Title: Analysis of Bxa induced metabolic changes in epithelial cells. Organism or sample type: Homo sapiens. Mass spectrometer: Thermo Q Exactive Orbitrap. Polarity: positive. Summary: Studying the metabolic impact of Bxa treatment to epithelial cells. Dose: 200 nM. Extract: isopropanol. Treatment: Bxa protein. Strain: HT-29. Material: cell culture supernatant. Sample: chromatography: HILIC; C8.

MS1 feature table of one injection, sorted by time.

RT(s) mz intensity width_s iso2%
592 161.128 1.5e5 4 -
592 130.086 1.3e5 1 -
593 156.077 1.9e5 1 -
593 266.110 1.8e5 2 -
593 130.086 1.4e5 4 -
593 388.177 3.1e4 16 -
594 203.081 9.8e4 11 -
595 265.105 2.4e4 2 -
595 158.027 1.1e5 9 -
595 241.155 1.1e5 25 -
595 204.147 2.5e4 4 -
596 163.133 1.2e5 13 -
597 130.086 1.2e5 2 -
597 74.096 9.5e4 10 -
597 249.096 3.4e4 6 -
598 203.081 1.2e5 3 -
598 152.071 2.1e4 33 -
598 122.081 5.9e4 12 -
599 132.102 1.3e5 6 -
599 262.180 3.2e4 96 -
599 203.081 1.1e5 2 -
600 158.027 1.1e5 4 -
600 84.960 1.0e5 10 -
600 143.997 8.5e4 6 -
601 170.081 1.6e5 7 -
601 171.149 6.1e4 14 -
602 132.102 1.3e5 2 -
602 255.944 2.3e4 33 -
602 163.133 1.3e5 2 -
602 143.997 8.3e4 3 -
603 282.905 2.7e4 35 -
603 132.102 1.3e5 2 -
603 289.293 5.2e4 197 -
603 317.325 2.2e4 43 -
604 203.081 1.2e5 6 -
604 178.086 2.7e4 5 -
604 163.133 1.4e5 3 -
604 74.096 1.1e5 10 -
604 438.379 2.4e4 362 -
605 158.027 1.3e5 5 -
606 143.997 7.9e4 2 -
607 132.102 1.4e5 2 -
607 330.300 2.5e4 119 -
608 132.102 1.5e5 2 -
608 143.997 8.5e4 93 -
608 203.081 1.2e5 3 -
608 171.096 2.9e4 13 -
608 158.027 1.3e5 5 -
608 220.935 4.2e4 33 -
609 74.096 1.0e5 7 -
610 124.087 2.8e4 21 -
610 482.405 2.5e4 159 -
610 132.102 1.5e5 2 -
610 163.133 1.5e5 6 -
610 152.947 3.1e4 53 -
610 526.432 2.3e4 42 -
610 120.081 1.8e4 100 -
612 156.077 9.7e4 23 -
612 152.118 2.2e4 84 -
613 203.081 1.2e5 9 -
613 84.960 9.2e4 6 -
613 296.046 7.9e4 29 -
614 123.080 1.9e4 364 -
615 158.027 1.2e5 4 -
616 170.081 1.5e5 9 -
616 132.102 1.4e5 12 -
616 170.092 2.0e5 10 -
616 84.960 8.3e4 29 -
616 166.086 4.1e4 382 -
617 163.133 1.5e5 4 -
617 158.027 1.2e5 2 -
618 288.922 4.6e4 40 -
618 228.196 4.6e4 364 -
619 491.247 2.6e4 5 -
620 203.081 1.2e5 17 -
621 158.027 1.2e5 6 -
622 357.662 5.4e4 10 -
623 357.161 1.9e5 9 -
624 163.133 1.2e5 6 -
624 132.102 1.1e5 2 -
625 292.643 7.9e4 17 -
625 252.144 3.4e4 5 -
626 176.092 3.5e4 21 -
626 604.255 5.3e4 25 -
626 425.199 2.3e4 16 -
626 666.226 2.1e4 12 -
627 158.027 1.1e5 4 -
627 170.081 1.1e5 6 -
627 298.648 2.4e4 13 -
628 614.300 3.4e4 17 -
628 177.123 3.0e4 11 -
629 158.027 1.1e5 2 -
629 198.124 2.1e4 5 -
629 407.188 2.0e4 19 -
629 170.081 1.0e5 2 -
629 113.107 5.3e4 5 -
630 307.653 8.0e4 20 -
631 170.081 1.0e5 5 -
631 596.289 2.8e4 10 -
631 163.133 1.3e5 4 -
632 140.068 2.2e4 34 -
632 686.286 1.8e4 11 -
633 158.027 1.1e5 4 -
633 74.096 8.6e4 8 -
634 343.646 1.5e5 15 -
634 362.118 2.0e4 9 -
634 685.282 5.3e4 19 -
634 344.143 2.0e4 9 -
635 104.107 4.8e4 4 -
635 296.066 3.5e4 4 -
635 537.195 2.4e4 3 -
636 163.133 1.3e5 4 -
636 544.246 3.0e4 18 -
637 158.027 1.2e5 4 -
637 164.074 3.8e4 7 -
638 156.077 5.8e4 18 -
640 163.133 1.5e5 9 -
640 132.102 1.2e5 3 -
640 102.055 2.5e4 10 -
641 158.027 1.2e5 3 -
641 170.081 1.1e5 1 -
642 241.130 2.2e4 5 -
642 170.081 1.0e5 2 -
644 158.027 1.2e5 3 -
645 84.960 6.5e4 5 -
646 250.178 3.7e4 90 -
646 260.197 3.6e4 4 -
646 170.081 1.0e5 7 -
647 132.102 1.1e5 1 -
647 175.119 1.7e5 3 -
650 141.959 6.7e4 26 -
650 170.081 1.1e5 4 -
650 175.119 1.3e5 3 -
651 141.959 6.8e4 2 -
652 158.027 1.2e5 7 -
652 175.119 1.2e5 4 -
652 170.081 1.1e5 2 -
653 132.102 1.3e5 1 -
654 170.081 1.0e5 3 -
654 158.027 1.2e5 2 -
655 175.119 1.0e5 1 -
656 122.081 5.1e4 132 -
656 163.133 1.5e5 6 -
656 175.119 8.9e4 1 -
657 132.102 1.2e5 6 -
658 158.027 1.4e5 2 -
658 175.119 1.0e5 2 -
659 246.181 8.0e4 4 -
660 170.081 1.1e5 6 -
663 132.102 1.2e5 4 -
663 74.096 1.0e5 29 -
665 132.102 1.3e5 5 -
666 203.081 1.3e5 30 -
666 158.027 1.4e5 6 -
667 163.133 1.6e5 4 -
668 170.081 1.0e5 10 -
669 158.027 1.3e5 4 -
669 100.112 2.3e4 362 -
669 74.096 1.0e5 17 -
670 203.081 1.3e5 14 -
672 129.102 2.6e4 6 -
673 84.960 6.4e4 21 -
673 226.952 2.0e4 229 -
675 158.027 1.4e5 4 -
675 118.065 4.8e4 98 -
677 158.027 1.4e5 1 -
677 132.102 1.1e5 1 -
677 141.959 9.8e4 18 -
677 159.969 2.2e4 37 -
678 163.133 1.6e5 3 -
679 158.027 1.4e5 2 -
679 163.133 1.5e5 1 -
680 141.959 1.0e5 2 -
680 158.027 1.5e5 4 -
680 170.081 9.8e4 3 -
680 132.102 1.2e5 5 -
680 171.149 6.0e4 83 -
681 158.027 1.2e5 2 -
681 184.073 2.5e4 29 -
682 203.081 1.2e5 2 -
682 163.133 1.5e5 3 -
683 132.102 1.2e5 4 -
684 163.133 1.5e5 4 -
686 190.163 1.2e5 2 -
687 223.988 2.5e4 263 -
687 158.027 1.5e5 11 -
689 144.982 6.6e4 55 -
690 128.071 4.5e4 127 -
690 163.133 1.5e5 6 -
691 132.102 1.2e5 3 -
694 132.102 1.2e5 7 -
695 158.027 1.4e5 2 -
695 163.133 1.6e5 6 -
696 74.096 1.0e5 16 -
696 357.250 2.8e4 5 -
697 179.128 2.9e4 5 -
697 84.960 6.4e4 17 -
698 158.027 1.5e5 2 -
699 163.133 1.7e5 2 -
699 203.081 1.3e5 32 -
699 132.102 1.1e5 7 -
699 141.959 1.3e5 20 -
701 170.081 8.7e4 3 -
702 144.982 6.9e4 8 -
703 158.027 1.5e5 5 -
704 163.133 1.6e5 5 -
704 141.959 1.3e5 5 -
704 162.076 4.6e4 122 -
704 146.980 3.4e4 75 -
705 163.133 1.6e5 2 -
706 141.000 5.9e4 128 -
707 158.027 1.5e5 5 -
708 170.081 8.4e4 11 -
709 132.102 1.1e5 4 -
709 163.133 1.6e5 6 -
709 118.065 5.4e4 69 -
710 132.102 1.1e5 2 -
711 158.027 1.6e5 6 -
712 132.102 1.1e5 1 -
713 132.102 1.2e5 2 -
713 130.159 2.1e4 363 -
713 163.133 1.5e5 1 -
714 158.027 1.6e5 1 -
714 163.133 1.6e5 2 -
715 158.027 1.4e5 1 -
716 141.959 1.4e5 8 -
716 144.982 7.4e4 6 -
719 84.960 6.3e4 90 -
720 141.959 1.5e5 3 -
720 132.102 1.2e5 3 -
722 163.133 1.7e5 4 -
722 158.027 1.5e5 2 -
722 144.982 7.4e4 3 -
723 158.027 1.6e5 5 -
723 141.959 1.5e5 6 -
723 163.133 1.7e5 3 -
724 132.102 1.1e5 3 -
725 170.081 7.7e4 3 -
726 144.982 7.0e4 8 -
726 132.102 1.1e5 2 -
726 170.081 7.5e4 6 -
727 141.959 1.6e5 2 -
728 163.133 1.7e5 2 -
729 158.027 1.6e5 6 -
730 141.959 1.5e5 4 -
731 132.102 1.1e5 4 -
731 204.134 5.2e4 100 -
731 171.186 2.0e4 364 -
732 144.982 7.1e4 5 -
733 170.081 7.9e4 5 -
733 141.959 1.6e5 4 -
735 132.102 1.1e5 6 -
737 132.102 1.1e5 5 -
738 158.027 1.7e5 6 -
738 170.081 7.6e4 9 -
739 144.982 7.3e4 6 -
742 132.102 1.0e5 1 -
742 141.959 1.7e5 7 -
743 132.102 1.1e5 2 -
745 163.133 1.7e5 3 -
746 132.102 1.1e5 4 -
746 144.982 7.3e4 43 -
746 170.081 6.4e4 2 -
747 163.133 1.7e5 1 -
749 158.027 1.7e5 8 -
749 132.102 1.1e5 5 -
750 141.959 1.6e5 2 -
750 74.096 1.0e5 40 -
751 158.027 1.5e5 1 -
754 158.027 1.8e5 3 -
756 163.133 1.7e5 12 -
757 203.081 1.3e5 45 -
757 141.959 1.8e5 9 -
758 182.985 6.6e4 84 -
759 158.027 1.8e5 5 -
759 141.959 1.8e5 5 -
759 132.102 1.0e5 3 -
760 163.133 1.7e5 2 -
761 158.027 1.8e5 2 -
762 118.065 5.4e4 8 -
763 132.102 9.7e4 2 -
763 141.959 1.8e5 2 -
764 114.091 2.6e4 363 -
765 159.969 4.2e4 82 -
766 141.959 1.9e5 3 -
766 158.027 1.9e5 8 -
767 170.081 6.6e4 26 -
768 132.102 1.1e5 7 -
768 214.084 1.9e4 5 -
769 163.133 1.8e5 8 -
770 141.959 1.8e5 2 -
772 141.959 1.9e5 3 -
774 158.027 1.7e5 4 -
775 163.133 1.7e5 7 -
777 144.066 1.9e4 323 -
778 132.102 1.0e5 3 -
779 141.959 2.0e5 3 -
780 141.959 1.9e5 3 -
781 158.027 1.8e5 8 -
783 132.102 1.0e5 4 -
783 146.165 5.4e4 86 -
783 125.986 1.9e5 22 -
787 158.027 1.8e5 3 -
789 163.133 1.8e5 18 -
789 128.071 4.7e4 176 -
789 214.096 2.0e4 44 -
789 132.102 1.0e5 5 -
789 126.055 1.8e4 231 -
793 170.081 5.9e4 3 -
794 170.081 6.4e4 15 -
795 158.027 1.9e5 7 -
795 132.102 9.8e4 2 -
796 151.096 2.1e4 78 -
796 214.084 2.1e4 13 -
797 144.982 7.0e4 12 -
799 144.982 6.6e4 3 -
800 84.960 5.7e4 105 -
801 132.102 1.1e5 7 -
801 144.982 7.3e4 3 -
803 171.149 6.0e4 127 -
804 118.065 5.7e4 128 -
806 144.982 6.6e4 7 -
806 132.102 1.0e5 3 -
806 214.084 1.9e4 5 -
807 158.027 1.8e5 7 -
808 132.102 9.6e4 3 -
809 125.986 1.8e5 15 -
809 163.133 1.8e5 10 -
809 100.076 3.9e4 320 -
810 132.102 9.0e4 2 -
810 170.081 5.9e4 10 -
811 141.000 6.5e4 142 -
811 214.084 2.1e4 12 -
813 132.102 1.0e5 4 -
815 132.102 9.6e4 2 -
817 158.027 1.9e5 11 -
817 125.986 1.8e5 29 -
817 163.133 1.7e5 6 -
817 132.102 9.9e4 3 -
819 132.102 1.1e5 2 -
822 214.096 1.9e4 15 -
822 132.102 1.1e5 5 -
823 214.084 1.8e4 8 -
825 170.081 5.8e4 136 -
825 113.964 5.5e4 112 -
826 171.149 6.4e4 33 -
828 214.084 2.0e4 11 -
829 158.027 1.8e5 5 -
829 123.055 2.8e4 320 -
830 144.982 7.6e4 25 -
832 74.096 9.8e4 26 -
834 163.133 1.8e5 23 -
836 214.084 2.0e4 12 -
836 113.964 5.8e4 9 -
838 158.027 1.8e5 8 -
840 144.982 6.9e4 6 -
841 132.102 9.5e4 4 -
841 144.982 7.2e4 3 -
842 163.133 1.7e5 3 -
842 214.084 1.9e4 3 -
843 158.027 1.7e5 3 -
843 152.118 2.3e4 280 -
844 132.102 9.5e4 2 -
845 163.133 1.7e5 1 -
847 125.986 1.9e5 35 -
848 144.982 7.3e4 10 -
849 132.102 9.7e4 3 -
850 158.027 1.9e5 8 -
852 163.133 1.8e5 9 -
853 132.102 1.0e5 4 -
853 214.096 1.9e4 11 -
854 214.084 2.2e4 14 -
856 132.102 9.7e4 2 -
857 158.027 1.8e5 7 -
858 132.102 1.0e5 10 -
862 144.982 7.9e4 16 -
865 163.133 1.8e5 17 -
866 214.096 1.9e4 9 -
867 239.149 3.8e4 318 -
868 344.228 2.4e4 288 -
868 214.083 1.8e4 11 -
870 132.102 9.9e4 7 -
870 171.149 5.8e4 33 -
873 173.453 2.5e4 4 -
873 203.085 1.6e5 1 -
873 189.070 7.8e4 1 -
873 204.093 5.6e4 1 -
873 215.073 3.9e4 1 -
873 146.165 4.6e4 65 -
874 158.027 1.9e5 18 -
874 163.133 1.8e5 8 -
875 214.096 1.9e4 6 -
877 159.969 5.2e4 103 -
878 144.982 7.3e4 9 -
878 158.027 1.8e5 2 -
878 214.095 1.9e4 7 -
880 125.986 1.7e5 3 -
880 144.982 7.4e4 5 -
881 124.039 1.9e4 153 -
882 163.133 1.8e5 6 -
